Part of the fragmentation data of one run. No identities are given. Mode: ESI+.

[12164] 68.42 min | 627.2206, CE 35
• (329.122, 7)
• (341.332, 6)
• (443.332, 62)
• (460.514, 8)
• (461.232, 20)
• (462.402, 5)
• (479.334, 100)
• (480.460, 29)
• (488.203, 19)
• (488.950, 22)
• (497.301, 28)
• (498.216, 7)
• (536.441, 4)
• (563.272, 5)
• (564.322, 5)
• (581.338, 12)
• (593.374, 12)
• (609.275, 16)

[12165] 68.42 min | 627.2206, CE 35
• (329.260, 8)
• (443.260, 100)
• (444.412, 17)
• (460.379, 19)
• (461.110, 82)
• (461.885, 10)
• (479.381, 14)
• (480.395, 39)
• (481.264, 7)
• (487.989, 19)
• (488.791, 80)
• (498.421, 23)
• (563.287, 8)
• (564.332, 8)
• (581.410, 13)
• (593.559, 12)
• (609.395, 20)
• (610.427, 12)

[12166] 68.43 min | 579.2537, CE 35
• (211.127, 15)
• (217.174, 11)
• (300.071, 26)
• (361.325, 53)
• (368.205, 13)
• (385.258, 30)
• (394.176, 11)
• (404.331, 13)
• (410.220, 12)
• (411.185, 17)
• (427.299, 12)
• (433.299, 64)
• (450.281, 59)
• (519.355, 14)
• (534.350, 13)
• (544.332, 9)
• (561.533, 42)
• (562.435, 100)

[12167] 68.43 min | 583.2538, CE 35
• (269.181, 5)
• (297.185, 100)
• (299.132, 11)
• (539.492, 6)
• (565.405, 21)
• (566.354, 4)

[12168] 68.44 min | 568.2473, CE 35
• (275.272, 14)
• (308.256, 37)
• (318.169, 15)
• (326.181, 27)
• (403.344, 19)
• (406.250, 18)
• (420.504, 18)
• (421.428, 32)
• (438.377, 10)
• (475.452, 11)
• (492.327, 23)
• (493.444, 15)
• (523.316, 52)
• (524.465, 12)
• (549.504, 55)
• (550.303, 100)
• (558.353, 12)
• (559.218, 19)

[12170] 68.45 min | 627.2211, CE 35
• (443.250, 33)
• (461.117, 26)
• (479.322, 100)
• (480.403, 32)
• (488.762, 18)
• (497.328, 19)
• (498.290, 10)
• (564.393, 4)
• (581.504, 7)
• (593.412, 6)
• (608.359, 10)
• (609.571, 12)

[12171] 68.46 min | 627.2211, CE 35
• (329.270, 14)
• (341.199, 13)
• (443.251, 88)
• (444.341, 26)
• (461.070, 86)
• (462.114, 33)
• (479.315, 41)
• (480.398, 99)
• (481.385, 24)
• (487.932, 24)
• (488.719, 100)
• (498.170, 29)
• (536.393, 15)
• (581.423, 15)
• (592.385, 14)
• (593.667, 27)
• (609.331, 49)
• (610.427, 36)

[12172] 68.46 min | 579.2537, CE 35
• (210.886, 11)
• (281.116, 12)
• (300.097, 24)
• (361.214, 47)
• (366.154, 11)
• (368.226, 17)
• (385.301, 34)
• (392.214, 9)
• (404.240, 11)
• (410.249, 13)
• (411.261, 23)
• (427.342, 12)
• (433.235, 68)
• (450.266, 45)
• (519.263, 15)
• (534.444, 16)
• (561.541, 27)
• (562.448, 100)

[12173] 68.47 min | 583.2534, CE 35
• (269.171, 6)
• (297.174, 100)
• (299.245, 9)
• (539.350, 6)
• (565.400, 18)
• (566.381, 5)

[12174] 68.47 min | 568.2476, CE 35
• (277.225, 9)
• (308.045, 32)
• (326.085, 38)
• (403.216, 23)
• (406.240, 15)
• (419.277, 9)
• (420.357, 37)
• (421.341, 32)
• (439.274, 10)
• (475.405, 13)
• (492.250, 38)
• (493.431, 12)
• (494.419, 12)
• (523.404, 87)
• (524.367, 15)
• (549.324, 66)
• (550.347, 100)
• (558.473, 22)

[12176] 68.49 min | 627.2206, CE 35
• (253.274, 6)
• (443.383, 21)
• (461.107, 18)
• (479.317, 100)
• (480.363, 23)
• (488.173, 12)
• (488.842, 8)
• (497.232, 26)
• (498.386, 4)
• (505.959, 5)
• (563.540, 5)
• (581.560, 6)
• (593.434, 4)
• (608.368, 10)
• (609.448, 12)

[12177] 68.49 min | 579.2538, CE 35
• (281.230, 9)
• (300.063, 27)
• (361.297, 34)
• (366.187, 8)
• (368.278, 11)
• (385.150, 35)
• (404.316, 10)
• (410.288, 13)
• (411.189, 21)
• (427.244, 12)
• (433.284, 64)
• (450.317, 38)
• (516.367, 9)
• (519.321, 12)
• (534.379, 13)
• (544.397, 10)
• (561.563, 28)
• (562.369, 100)

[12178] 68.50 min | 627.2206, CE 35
• (253.091, 13)
• (443.368, 91)
• (444.337, 35)
• (460.368, 13)
• (461.136, 94)
• (462.287, 23)
• (479.445, 25)
• (480.445, 100)
• (481.425, 26)
• (488.123, 20)
• (488.887, 69)
• (498.079, 27)
• (569.182, 14)
• (581.377, 28)
• (582.425, 22)
• (593.371, 21)
• (609.172, 37)
• (609.840, 31)

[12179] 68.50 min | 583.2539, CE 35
• (269.200, 5)
• (297.145, 100)
• (299.293, 12)
• (539.418, 5)
• (565.270, 21)
• (566.409, 4)

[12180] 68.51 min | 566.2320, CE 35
• (271.131, 9)
• (272.065, 4)
• (386.362, 6)
• (419.276, 51)
• (433.210, 5)
• (437.447, 8)
• (445.320, 5)
• (447.306, 9)
• (463.391, 9)
• (490.278, 7)
• (491.322, 43)
• (504.321, 6)
• (522.309, 100)
• (530.308, 5)
• (547.357, 7)
• (548.371, 74)

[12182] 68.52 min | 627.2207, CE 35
• (443.271, 27)
• (461.186, 11)
• (479.351, 100)
• (480.395, 16)
• (488.215, 8)
• (488.891, 8)
• (497.267, 19)
• (498.319, 5)
• (608.437, 11)
• (609.547, 15)

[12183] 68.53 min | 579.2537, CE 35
• (281.118, 14)
• (300.105, 25)
• (348.119, 9)
• (361.149, 24)
• (368.224, 17)
• (385.164, 34)
• (394.202, 10)
• (404.335, 13)
• (410.224, 13)
• (411.284, 24)
• (427.240, 12)
• (433.252, 76)
• (450.335, 34)
• (519.354, 11)
• (534.395, 15)
• (544.348, 8)
• (561.606, 35)
• (562.366, 100)

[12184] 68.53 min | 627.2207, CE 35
• (382.221, 15)
• (443.297, 100)
• (444.359, 29)
• (460.952, 79)
• (462.080, 12)
• (479.509, 13)
• (480.398, 99)
• (481.467, 21)
• (488.697, 82)
• (497.360, 15)
• (498.221, 33)
• (536.309, 12)
• (541.428, 12)
• (563.295, 13)
• (581.549, 23)
• (596.508, 12)
• (599.403, 16)
• (609.499, 49)

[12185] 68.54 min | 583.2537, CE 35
• (269.190, 5)
• (297.148, 100)
• (299.229, 10)
• (509.315, 4)
• (539.409, 5)
• (565.407, 23)
• (566.454, 6)

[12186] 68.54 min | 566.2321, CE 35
• (271.130, 6)
• (272.124, 4)
• (386.341, 5)
• (419.229, 69)
• (433.099, 4)
• (437.310, 9)
• (445.240, 7)
• (447.344, 9)
• (463.235, 11)
• (491.184, 51)
• (501.328, 5)
• (504.382, 6)
• (521.703, 11)
• (522.376, 97)
• (530.391, 6)
• (548.307, 100)

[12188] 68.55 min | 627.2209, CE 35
• (253.160, 8)
• (323.255, 5)
• (382.316, 7)
• (443.197, 26)
• (460.991, 10)
• (479.379, 100)
• (480.466, 34)
• (488.762, 23)
• (497.173, 22)
• (498.271, 6)
• (506.316, 5)
• (510.470, 5)
• (553.008, 7)
• (566.577, 5)
• (582.469, 6)
• (608.213, 10)
• (608.940, 8)
• (609.590, 14)

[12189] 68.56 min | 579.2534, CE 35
• (281.112, 13)
• (300.205, 25)
• (361.334, 14)
• (368.171, 15)
• (385.171, 31)
• (392.246, 8)
• (404.399, 11)
• (410.232, 10)
• (411.198, 24)
• (427.208, 10)
• (432.693, 7)
• (433.388, 62)
• (450.276, 31)
• (519.483, 11)
• (534.377, 13)
• (544.417, 9)
• (561.446, 26)
• (562.350, 100)

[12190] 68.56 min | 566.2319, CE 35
• (271.063, 8)
• (386.318, 6)
• (419.246, 67)
• (420.353, 4)
• (433.099, 4)
• (437.415, 8)
• (445.432, 4)
• (447.425, 7)
• (463.182, 10)
• (490.377, 5)
• (491.310, 52)
• (504.387, 4)
• (521.691, 8)
• (522.394, 100)
• (530.361, 5)
• (547.542, 10)
• (548.357, 91)

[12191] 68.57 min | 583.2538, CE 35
• (269.146, 5)
• (297.152, 100)
• (299.198, 11)
• (539.463, 5)
• (564.816, 8)
• (565.477, 18)
• (566.388, 5)

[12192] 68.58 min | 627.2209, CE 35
• (443.347, 100)
• (459.231, 23)
• (460.992, 97)
• (479.712, 46)
• (480.391, 86)
• (481.382, 38)
• (488.574, 93)
• (493.503, 22)
• (498.127, 56)
• (522.952, 23)
• (536.467, 19)
• (538.853, 19)
• (551.671, 26)
• (582.333, 35)
• (595.450, 28)
• (609.532, 81)
• (610.467, 40)
• (612.760, 23)

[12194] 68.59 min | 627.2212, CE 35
• (368.282, 6)
• (384.158, 9)
• (443.315, 32)
• (460.548, 7)
• (461.245, 12)
• (473.086, 5)
• (479.412, 100)
• (480.430, 20)
• (488.180, 4)
• (488.875, 4)
• (492.449, 8)
• (497.290, 27)
• (498.120, 9)
• (506.078, 6)
• (553.043, 10)
• (583.578, 5)
• (608.471, 16)
• (609.476, 15)

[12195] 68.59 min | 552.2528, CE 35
• (274.078, 41)
• (279.227, 100)
• (310.199, 6)
• (405.291, 96)
• (423.145, 21)
• (477.328, 15)
• (534.438, 8)

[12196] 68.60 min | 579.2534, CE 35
• (281.079, 9)
• (300.091, 23)
• (361.308, 11)
• (364.146, 10)
• (368.146, 15)
• (385.215, 30)
• (394.237, 11)
• (404.284, 15)
• (410.179, 15)
• (411.170, 24)
• (427.348, 14)
• (433.228, 76)
• (450.388, 25)
• (519.276, 12)
• (534.329, 10)
• (544.364, 10)
• (561.672, 38)
• (562.398, 100)

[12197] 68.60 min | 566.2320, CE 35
• (271.088, 10)
• (272.165, 4)
• (386.278, 4)
• (419.269, 65)
• (420.298, 4)
• (437.322, 8)
• (445.449, 8)
• (447.296, 7)
• (463.373, 9)
• (490.469, 7)
• (491.307, 40)
• (502.049, 4)
• (504.367, 5)
• (522.291, 84)
• (548.289, 100)

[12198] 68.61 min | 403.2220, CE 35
• (129.998, 4)
• (196.104, 4)
• (211.115, 31)
• (225.106, 20)
• (234.111, 10)
• (257.246, 5)
• (274.320, 34)
• (340.293, 9)
• (342.342, 4)
• (357.343, 11)
• (358.368, 10)
• (367.362, 6)
• (368.286, 25)
• (375.387, 34)
• (385.294, 41)
• (386.368, 100)

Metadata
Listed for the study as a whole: Petroselinum crispum, blank sample
Acquired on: LTQ-FT (Thermo Fisher Scientific)
Run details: organism: Petroselinum crispum; cultivar: Paramount; treatment: cultivation shelf grown, 34S labeled; tissue: root
Title: LC-MS analysis of parsley
